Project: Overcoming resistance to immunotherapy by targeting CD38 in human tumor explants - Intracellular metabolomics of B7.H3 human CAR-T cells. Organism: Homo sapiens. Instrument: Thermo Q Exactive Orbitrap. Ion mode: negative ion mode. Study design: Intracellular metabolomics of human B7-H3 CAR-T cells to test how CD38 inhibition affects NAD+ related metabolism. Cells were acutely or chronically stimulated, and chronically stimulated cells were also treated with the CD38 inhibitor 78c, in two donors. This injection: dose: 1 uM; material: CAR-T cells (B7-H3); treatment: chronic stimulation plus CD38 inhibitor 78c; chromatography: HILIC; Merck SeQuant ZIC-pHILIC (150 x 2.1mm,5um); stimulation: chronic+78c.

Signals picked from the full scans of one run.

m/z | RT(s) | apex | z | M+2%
122.048 | 243 | 2.3e5 | - | -
212.094 | 243 | 1.9e5 | - | -
176.035 | 243 | 1.8e5 | - | -
179.057 | 243 | 1.6e5 | - | -
429.027 | 244 | 4.7e5 | - | -
115.040 | 245 | 6.5e5 | - | -
533.112 | 245 | 3.5e5 | - | -
354.987 | 245 | 1.7e5 | - | -
133.040 | 246 | 8.1e5 | - | -
230.104 | 246 | 1.9e5 | - | -
191.093 | 246 | 1.8e5 | - | -
167.046 | 247 | 8.9e5 | - | -
103.040 | 247 | 1.8e5 | - | -
486.136 | 248 | 3.6e5 | - | -
123.051 | 248 | 2.5e5 | - | -
123.061 | 248 | 2.2e5 | - | -
455.023 | 248 | 1.9e5 | - | -
217.023 | 248 | 1.8e5 | - | -
123.060 | 248 | 1.8e5 | - | -
281.077 | 248 | 1.8e5 | - | -
437.013 | 250 | 5.0e5 | 1 | -
597.168 | 250 | 2.3e5 | - | -
429.078 | 250 | 1.6e5 | - | -
198.040 | 251 | 4.8e5 | - | -
230.067 | 252 | 1.0e6 | - | -
155.082 | 252 | 2.7e5 | - | -
413.084 | 252 | 2.6e5 | - | -
299.026 | 252 | 1.8e5 | - | -
371.062 | 252 | 1.8e5 | - | -
277.044 | 252 | 1.7e5 | - | -
371.126 | 253 | 2.1e5 | - | -
285.025 | 254 | 1.3e6 | 1 | -
153.990 | 254 | 7.5e5 | - | -
241.035 | 254 | 5.3e5 | - | -
359.036 | 254 | 3.4e5 | - | -
655.127 | 254 | 3.0e5 | - | -
152.054 | 254 | 2.1e5 | - | -
399.057 | 255 | 4.8e5 | - | -
283.029 | 255 | 4.5e5 | - | -
532.141 | 255 | 4.1e5 | - | -
361.007 | 255 | 2.1e5 | - | -
379.068 | 255 | 2.0e5 | - | -
367.105 | 257 | 8.3e5 | 1 | -
195.041 | 257 | 6.2e5 | - | -
409.079 | 257 | 2.1e5 | - | -
107.061 | 257 | 2.0e5 | - | -
394.965 | 258 | 1.0e6 | 1 | 10
178.051 | 258 | 7.3e5 | 1 | -
443.111 | 258 | 5.9e5 | - | -
366.121 | 258 | 4.0e5 | - | -
366.109 | 258 | 2.3e5 | - | -
224.104 | 258 | 1.9e5 | - | -
507.116 | 258 | 1.7e5 | - | -
103.003 | 259 | 1.2e6 | - | -
238.035 | 259 | 4.8e5 | - | -
193.061 | 262 | 5.8e5 | - | -
134.047 | 262 | 2.9e5 | - | -
321.063 | 262 | 2.5e5 | - | -
208.028 | 264 | 1.3e6 | 1 | -
170.046 | 264 | 6.3e5 | - | -
122.036 | 265 | 1.5e6 | - | -
136.051 | 265 | 1.3e6 | - | -
159.067 | 265 | 1.2e6 | - | -
175.062 | 265 | 1.1e6 | - | -
147.067 | 265 | 9.7e5 | - | -
189.078 | 265 | 8.6e5 | - | -
173.082 | 265 | 6.6e5 | - | -
149.046 | 265 | 6.3e5 | - | -
161.047 | 265 | 6.0e5 | - | -
166.062 | 265 | 5.1e5 | - | -
125.035 | 265 | 4.9e5 | - | -
200.094 | 265 | 4.9e5 | - | -
108.020 | 265 | 4.7e5 | - | -
135.067 | 265 | 4.6e5 | - | -
146.072 | 265 | 4.5e5 | - | -
179.057 | 265 | 4.4e5 | - | -
178.062 | 265 | 4.3e5 | - | -
138.067 | 265 | 4.2e5 | - | -
255.099 | 265 | 4.2e5 | - | -
152.046 | 265 | 4.1e5 | - | -
158.047 | 265 | 3.9e5 | - | -
95.025 | 265 | 3.5e5 | - | -
203.093 | 265 | 3.5e5 | - | -
191.093 | 265 | 3.4e5 | - | -
205.073 | 265 | 3.4e5 | - | -
160.063 | 265 | 3.4e5 | - | -
176.046 | 265 | 3.1e5 | - | -
135.020 | 265 | 3.0e5 | - | -
134.072 | 265 | 2.6e5 | - | -
113.035 | 265 | 2.5e5 | - | -
264.099 | 265 | 2.2e5 | - | -
313.037 | 265 | 2.2e5 | - | -
127.051 | 265 | 2.1e5 | - | -
266.115 | 265 | 2.0e5 | - | -
96.009 | 265 | 1.9e5 | - | -
87.009 | 266 | 1.3e6 | - | -
219.051 | 266 | 3.6e5 | - | -
477.099 | 266 | 3.5e5 | - | -
115.999 | 266 | 1.8e5 | - | -
445.074 | 267 | 2.3e5 | - | -
369.046 | 267 | 2.2e5 | - | -
296.088 | 267 | 1.8e5 | - | -
133.052 | 268 | 1.5e6 | - | -
118.041 | 268 | 1.4e6 | - | -
157.052 | 268 | 1.3e6 | - | -
134.036 | 268 | 1.3e6 | - | -
154.947 | 268 | 1.2e6 | - | -
130.041 | 268 | 1.1e6 | - | -
139.051 | 268 | 9.3e5 | - | -
120.056 | 268 | 9.1e5 | - | -
186.078 | 268 | 8.6e5 | - | -
202.073 | 268 | 8.5e5 | - | -
198.078 | 268 | 8.3e5 | - | -
216.089 | 268 | 7.5e5 | - | -
187.062 | 268 | 7.4e5 | - | -
177.078 | 268 | 7.0e5 | - | -
150.067 | 268 | 6.9e5 | - | -
162.067 | 268 | 6.9e5 | - | -
214.073 | 268 | 6.7e5 | - | -
172.062 | 268 | 6.6e5 | - | -
160.051 | 268 | 6.6e5 | - | -
218.103 | 268 | 6.4e5 | - | -
173.046 | 268 | 5.9e5 | - | -
105.046 | 268 | 5.9e5 | - | -
201.078 | 268 | 5.7e5 | - | -
210.078 | 268 | 5.3e5 | - | -
228.089 | 268 | 5.0e5 | - | -
144.056 | 268 | 4.9e5 | - | -
146.036 | 268 | 4.9e5 | - | -
241.084 | 268 | 4.8e5 | - | -
225.089 | 268 | 4.5e5 | - | -
174.067 | 268 | 4.4e5 | - | -
194.093 | 268 | 4.3e5 | - | -
164.046 | 268 | 4.3e5 | - | -
185.083 | 268 | 4.2e5 | - | -
208.119 | 268 | 4.0e5 | - | -
212.094 | 268 | 4.0e5 | - | -
190.073 | 268 | 3.9e5 | - | -
196.062 | 268 | 3.8e5 | - | -
188.057 | 268 | 3.6e5 | - | -
183.067 | 268 | 3.6e5 | - | -
108.056 | 268 | 3.4e5 | - | -
308.115 | 268 | 3.4e5 | - | -
191.057 | 268 | 3.4e5 | - | -
120.020 | 268 | 3.3e5 | - | -
199.062 | 268 | 3.2e5 | - | -
242.104 | 268 | 3.2e5 | - | -
215.056 | 268 | 3.2e5 | - | -
226.073 | 268 | 3.1e5 | - | -
116.025 | 268 | 3.1e5 | - | -
239.105 | 268 | 3.0e5 | - | -
150.031 | 268 | 3.0e5 | - | -
237.089 | 268 | 3.0e5 | - | -
190.062 | 268 | 3.0e5 | - | -
108.039 | 268 | 2.8e5 | - | -
213.078 | 268 | 2.8e5 | - | -
194.940 | 268 | 2.7e5 | - | -
203.057 | 268 | 2.7e5 | - | -
267.099 | 268 | 2.6e5 | - | -
253.083 | 268 | 2.6e5 | - | -
177.041 | 268 | 2.5e5 | - | -
172.051 | 268 | 2.0e5 | - | -
174.954 | 268 | 1.9e5 | - | -
208.072 | 268 | 1.8e5 | - | -
337.115 | 268 | 1.8e5 | - | -
299.088 | 268 | 1.8e5 | - | -
192.078 | 268 | 1.7e5 | - | -
224.056 | 268 | 1.6e5 | - | -
145.014 | 269 | 1.1e6 | - | -
215.067 | 269 | 4.2e5 | - | -
86.025 | 269 | 2.4e5 | - | -
72.993 | 269 | 1.6e5 | - | -
95.980 | 273 | 1.1e6 | - | -
211.024 | 273 | 6.8e5 | - | -
243.014 | 273 | 1.8e5 | - | -
117.019 | 274 | 1.4e6 | - | -
89.024 | 274 | 1.1e6 | - | -
315.035 | 274 | 5.8e5 | 1 | -
404.047 | 274 | 1.8e5 | - | -
228.126 | 275 | 7.8e5 | - | -
229.134 | 275 | 3.1e5 | - | -
171.067 | 276 | 1.4e6 | - | -
148.051 | 276 | 1.3e6 | - | -
163.062 | 276 | 1.3e6 | - | -
309.022 | 276 | 1.2e6 | 1 | -
115.070 | 276 | 1.1e6 | - | -
157.052 | 276 | 1.1e6 | - | -
269.030 | 276 | 1.1e6 | 1 | -
159.067 | 276 | 1.0e6 | - | -
221.030 | 276 | 9.7e5 | - | -
118.041 | 276 | 9.2e5 | - | -
136.051 | 276 | 9.1e5 | - | -
133.052 | 276 | 8.5e5 | - | -
130.041 | 276 | 7.9e5 | - | -
175.062 | 276 | 7.9e5 | - | -
150.067 | 276 | 6.0e5 | - | -
147.067 | 276 | 6.0e5 | - | -
162.067 | 276 | 6.0e5 | - | -
112.051 | 276 | 5.5e5 | - | -
242.030 | 276 | 5.4e5 | - | -
189.078 | 276 | 5.1e5 | - | -
200.094 | 276 | 4.7e5 | - | -
108.020 | 276 | 4.3e5 | - | -
201.078 | 276 | 4.3e5 | - | -
146.072 | 276 | 4.0e5 | - | -
284.041 | 276 | 3.5e5 | - | -
144.056 | 276 | 3.4e5 | - | -
161.046 | 276 | 3.3e5 | - | -
228.023 | 276 | 2.7e5 | - | -
511.083 | 276 | 2.5e5 | - | -
213.040 | 276 | 2.4e5 | - | -
155.002 | 276 | 1.8e5 | - | -
175.032 | 276 | 1.8e5 | - | -
175.016 | 276 | 1.7e5 | - | -
99.009 | 277 | 6.8e5 | - | -
199.024 | 277 | 5.6e5 | - | -
433.062 | 277 | 4.5e5 | 1 | -
112.971 | 277 | 1.7e5 | - | -
94.984 | 277 | 1.6e5 | - | -
139.003 | 279 | 3.7e5 | - | -
498.110 | 279 | 1.6e5 | - | -
221.066 | 280 | 1.2e6 | 1 | -
575.089 | 280 | 8.0e5 | 1 | -
350.036 | 280 | 5.1e5 | - | -
468.991 | 280 | 3.6e5 | - | -
390.018 | 280 | 2.4e5 | - | -
583.075 | 280 | 2.0e5 | - | -
442.066 | 280 | 1.7e5 | - | -
85.029 | 281 | 1.1e6 | - | -
391.014 | 281 | 8.8e5 | 1 | -
443.063 | 281 | 7.7e5 | 1 | -
225.040 | 281 | 6.6e5 | - | -
153.030 | 281 | 6.6e5 | - | -
244.054 | 281 | 6.3e5 | 1 | -
303.035 | 281 | 5.4e5 | 1 | -
135.030 | 281 | 5.1e5 | - | -
183.029 | 281 | 4.5e5 | - | -
125.024 | 281 | 4.2e5 | - | -
289.045 | 281 | 3.7e5 | - | -
174.017 | 281 | 3.5e5 | - | -
177.028 | 281 | 3.4e5 | - | -
166.051 | 281 | 3.4e5 | - | -
639.151 | 281 | 3.1e5 | 1 | -
337.067 | 281 | 2.6e5 | - | -
328.980 | 281 | 2.3e5 | - | -
321.046 | 281 | 2.2e5 | - | -
271.045 | 281 | 2.1e5 | - | -
303.053 | 281 | 1.9e5 | - | -
302.051 | 281 | 1.6e5 | - | -
169.014 | 282 | 1.4e6 | - | -
210.040 | 282 | 9.1e5 | - | -
161.009 | 282 | 4.0e5 | - | -
185.009 | 282 | 3.3e5 | - | -
187.025 | 282 | 3.2e5 | - | -
276.072 | 282 | 1.7e5 | - | -
529.094 | 283 | 8.1e5 | 1 | -
319.030 | 283 | 4.4e5 | - | -
277.056 | 283 | 2.9e5 | - | -
240.051 | 283 | 2.9e5 | - | -
155.035 | 283 | 2.9e5 | - | -
157.014 | 283 | 2.5e5 | - | -
565.105 | 284 | 1.7e5 | - | -
183.006 | 284 | 1.7e5 | - | -
132.056 | 286 | 9.2e5 | - | -
130.051 | 287 | 1.7e5 | - | -
254.078 | 288 | 4.7e5 | - | -
153.019 | 288 | 4.1e5 | - | -
442.080 | 288 | 4.0e5 | - | -
449.057 | 288 | 1.8e5 | - | -
518.114 | 288 | 1.7e5 | - | -
479.068 | 289 | 2.4e5 | - | -
207.044 | 290 | 4.4e5 | - | -
141.019 | 290 | 3.6e5 | - | -
113.024 | 290 | 3.5e5 | - | -
171.030 | 291 | 6.7e5 | - | -
166.018 | 291 | 5.1e5 | - | -
156.075 | 291 | 5.1e5 | - | -
317.051 | 291 | 3.6e5 | - | -
454.066 | 291 | 1.8e5 | - | -
409.025 | 292 | 2.9e5 | - | -
255.099 | 292 | 2.0e5 | - | -
133.014 | 292 | 1.7e5 | - | -
190.018 | 292 | 1.6e5 | - | -
173.095 | 294 | 1.5e6 | - | -
214.091 | 295 | 1.6e5 | - | -
173.009 | 296 | 7.1e5 | - | -
258.061 | 296 | 4.4e5 | - | -
197.009 | 296 | 4.3e5 | - | -
571.106 | 296 | 1.9e5 | - | -
293.051 | 297 | 2.7e5 | - | -
344.067 | 297 | 2.1e5 | - | -
268.104 | 297 | 1.7e5 | - | -
371.002 | 298 | 1.7e5 | - | -
181.050 | 299 | 2.2e5 | - | -
345.063 | 301 | 7.2e5 | 1 | -
241.035 | 301 | 4.7e5 | - | -
127.040 | 301 | 2.5e5 | - | -
232.924 | 304 | 6.0e5 | - | -
108.020 | 304 | 5.1e5 | - | -
185.093 | 304 | 4.1e5 | - | -
122.036 | 305 | 1.4e6 | - | -
134.036 | 305 | 1.4e6 | - | -
175.062 | 305 | 1.3e6 | - | -
120.056 | 305 | 1.2e6 | - | -
147.067 | 305 | 1.1e6 | - | -
186.078 | 305 | 1.1e6 | - | -
189.078 | 305 | 1.1e6 | - | -
162.067 | 305 | 1.0e6 | - | -
198.078 | 305 | 1.0e6 | - | -
173.083 | 305 | 9.6e5 | - | -
136.051 | 305 | 9.4e5 | - | -
200.094 | 305 | 9.1e5 | - | -
172.063 | 305 | 8.4e5 | - | -
150.067 | 305 | 8.4e5 | - | -
202.073 | 305 | 8.1e5 | - | -
214.073 | 305 | 7.8e5 | - | -
187.062 | 305 | 7.5e5 | - | -
210.078 | 305 | 7.5e5 | - | -
105.046 | 305 | 7.3e5 | - | -
177.078 | 305 | 7.2e5 | - | -
228.089 | 305 | 7.1e5 | - | -
201.078 | 305 | 6.8e5 | - | -
225.089 | 305 | 6.7e5 | - | -
160.051 | 305 | 6.6e5 | - | -
216.089 | 305 | 6.5e5 | - | -
184.062 | 305 | 5.7e5 | - | -
185.083 | 305 | 5.6e5 | - | -
133.041 | 305 | 5.5e5 | - | -
183.067 | 305 | 5.4e5 | - | -
149.047 | 305 | 5.1e5 | - | -
158.047 | 305 | 5.0e5 | - | -
161.047 | 305 | 4.8e5 | - | -
331.047 | 305 | 4.7e5 | - | -
212.094 | 305 | 4.6e5 | - | -
146.036 | 305 | 4.5e5 | - | -
241.084 | 305 | 4.2e5 | - | -
178.062 | 305 | 4.1e5 | - | -
213.089 | 305 | 4.1e5 | - | -
237.089 | 305 | 4.0e5 | - | -
166.062 | 305 | 3.9e5 | - | -
196.062 | 305 | 3.8e5 | - | -
138.067 | 305 | 3.3e5 | - | -
164.046 | 305 | 3.3e5 | - | -
174.078 | 305 | 3.1e5 | - | -
223.073 | 305 | 3.1e5 | - | -
252.100 | 305 | 2.9e5 | - | -
282.110 | 305 | 2.8e5 | - | -
116.025 | 305 | 2.8e5 | - | -
266.115 | 305 | 2.7e5 | - | -
267.099 | 305 | 2.5e5 | - | -
276.099 | 305 | 2.2e5 | - | -
279.099 | 305 | 2.0e5 | - | -
217.035 | 309 | 3.5e5 | - | -
399.057 | 309 | 2.2e5 | - | -
365.062 | 309 | 2.0e5 | - | -
283.057 | 309 | 1.8e5 | - | -
100.040 | 310 | 5.7e5 | - | -
330.063 | 310 | 1.8e5 | - | -
154.947 | 311 | 1.5e6 | - | -
147.067 | 311 | 1.5e6 | - | -
120.056 | 311 | 1.5e6 | - | -
189.078 | 311 | 1.4e6 | - | -
119.025 | 311 | 1.4e6 | - | -
130.041 | 311 | 1.3e6 | - | -
187.062 | 311 | 1.3e6 | - | -
186.078 | 311 | 1.3e6 | - | -
202.073 | 311 | 1.3e6 | - | -
121.040 | 311 | 1.3e6 | - | -
150.067 | 311 | 1.3e6 | - | -
137.035 | 311 | 1.2e6 | - | -
162.067 | 311 | 1.2e6 | - | -
160.051 | 311 | 1.1e6 | - | -
108.020 | 311 | 1.0e6 | - | -
216.089 | 311 | 1.0e6 | - | -
198.078 | 311 | 9.9e5 | - | -
161.047 | 311 | 9.7e5 | - | -
177.078 | 311 | 9.6e5 | - | -
172.063 | 311 | 9.6e5 | - | -
214.073 | 311 | 9.2e5 | - | -
149.047 | 311 | 9.0e5 | - | -
173.046 | 311 | 8.6e5 | - | -
124.051 | 311 | 8.3e5 | - | -
105.046 | 311 | 8.2e5 | - | -
166.062 | 311 | 8.1e5 | - | -
164.046 | 311 | 8.0e5 | - | -
201.078 | 311 | 7.8e5 | - | -
125.035 | 311 | 7.7e5 | - | -
200.094 | 311 | 7.5e5 | - | -
155.046 | 311 | 7.2e5 | - | -
205.073 | 311 | 7.2e5 | - | -
178.062 | 311 | 6.9e5 | - | -
173.083 | 311 | 6.7e5 | - | -
135.067 | 311 | 6.7e5 | - | -
133.041 | 311 | 6.6e5 | - | -
146.036 | 311 | 6.6e5 | - | -
191.057 | 311 | 6.3e5 | - | -
167.046 | 311 | 6.1e5 | - | -
152.046 | 311 | 6.1e5 | - | -
123.020 | 311 | 6.1e5 | - | -
184.062 | 311 | 5.9e5 | - | -
